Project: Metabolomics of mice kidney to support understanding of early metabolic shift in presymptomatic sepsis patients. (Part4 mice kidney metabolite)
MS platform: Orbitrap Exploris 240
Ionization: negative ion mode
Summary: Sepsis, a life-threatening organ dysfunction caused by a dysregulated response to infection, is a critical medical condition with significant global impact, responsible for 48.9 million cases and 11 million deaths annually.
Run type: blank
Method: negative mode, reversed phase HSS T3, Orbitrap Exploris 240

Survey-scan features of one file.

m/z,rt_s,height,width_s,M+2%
327.906,469,3.5e4,32,-
426.829,469,3.3e4,38,-
538.826,469,2.7e4,10,-
381.987,470,8.3e4,3,-
384.935,470,7.3e4,65,-
481.206,470,7.3e4,3,-
398.887,470,4.3e4,74,-
669.749,470,3.1e4,9,-
148.939,470,2.9e4,9,-
178.911,470,2.9e4,12,-
331.122,470,2.8e4,3,-
120.908,470,2.7e4,12,-
728.811,470,2.6e4,9,-
357.922,470,2.5e4,8,-
344.864,470,2.4e4,9,-
622.761,470,5.1e4,51,-
325.907,470,3.7e4,23,-
517.779,470,2.8e4,7,-
191.946,470,2.5e4,11,-
229.145,471,1.0e5,3,-
355.158,471,3.9e4,11,-
126.905,471,3.6e4,25,-
231.871,471,3.4e4,12,-
199.851,471,3.3e4,17,-
346.863,471,3.1e4,31,-
339.858,471,2.4e4,9,-
608.809,472,9.7e4,83,-
598.854,472,5.4e4,36,-
210.867,472,4.6e4,35,-
604.792,472,3.1e4,10,-
617.768,472,3.0e4,11,-
224.908,472,2.7e4,8,-
103.977,472,2.7e4,7,-
204.897,472,2.6e4,10,-
316.875,472,7.1e4,105,-
227.129,472,6.7e4,3,-
754.739,472,5.3e4,39,-
520.910,472,4.3e4,79,-
250.884,472,4.1e4,15,-
161.894,472,3.0e4,14,-
